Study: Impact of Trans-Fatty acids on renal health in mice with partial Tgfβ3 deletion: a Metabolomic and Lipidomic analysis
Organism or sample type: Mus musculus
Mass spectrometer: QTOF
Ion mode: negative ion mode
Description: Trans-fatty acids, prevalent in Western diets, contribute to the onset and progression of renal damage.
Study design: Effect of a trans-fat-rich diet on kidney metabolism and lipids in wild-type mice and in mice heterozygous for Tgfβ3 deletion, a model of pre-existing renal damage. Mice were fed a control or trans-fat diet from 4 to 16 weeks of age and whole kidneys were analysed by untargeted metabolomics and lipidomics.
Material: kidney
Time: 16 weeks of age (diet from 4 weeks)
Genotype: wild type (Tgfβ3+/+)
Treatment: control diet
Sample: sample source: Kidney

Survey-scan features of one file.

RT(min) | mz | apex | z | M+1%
2.30 | 524.280 | 9.7e4 | 1 | 29
2.30 | 327.233 | 4.5e3 | - | -
2.30 | 592.266 | 3.9e3 | 1 | 42
2.35 | 500.280 | 9.2e4 | 1 | 27
2.35 | 476.279 | 1.5e4 | 1 | 24
2.35 | 613.335 | 7.5e3 | - | -
2.35 | 568.266 | 4.8e3 | 1 | 27
2.37 | 381.232 | 1.1e4 | 1 | 24
2.40 | 452.279 | 8.3e3 | - | -
2.42 | 564.331 | 3.0e4 | 1 | 29
2.42 | 504.310 | 4.9e3 | 1 | 25
2.44 | 425.258 | 5.4e3 | 1 | 24
2.45 | 483.273 | 9.9e3 | 1 | 24
2.50 | 339.201 | 5.6e4 | 1 | 20
2.52 | 509.289 | 4.1e3 | 1 | 26
2.55 | 590.344 | 3.8e3 | 1 | 24
2.59 | 736.138 | 2.4e4 | 1 | 52
2.59 | 568.326 | 4.0e3 | 1 | 33
2.60 | 624.352 | 4.6e3 | 1 | 34
2.60 | 526.294 | 4.1e3 | 1 | 36
2.62 | 452.279 | 5.5e4 | 1 | 22
2.62 | 656.378 | 1.3e4 | 1 | 38
2.62 | 582.341 | 5.5e3 | 1 | 30
2.65 | 496.269 | 9.9e3 | 1 | 26
2.65 | 670.393 | 6.4e3 | 1 | 42
2.65 | 255.011 | 6.3e3 | - | -
2.65 | 638.368 | 4.1e3 | 1 | 34
2.67 | 255.233 | 5.0e3 | 1 | 22
2.69 | 136.984 | 1.3e4 | - | -
2.70 | 540.332 | 1.7e5 | 1 | 25
2.70 | 480.310 | 2.6e4 | 1 | 24
2.70 | 608.319 | 5.7e3 | 1 | 36
2.77 | 329.030 | 7.6e3 | - | -
2.79 | 180.974 | 1.2e4 | - | -
2.79 | 321.211 | 5.8e3 | 1 | 19
2.82 | 526.294 | 4.4e3 | - | -
2.89 | 594.341 | 5.0e3 | 1 | 30
2.90 | 498.192 | 4.1e3 | 1 | 31
2.95 | 478.295 | 5.1e4 | 1 | 26
2.95 | 608.356 | 7.4e3 | 1 | 36
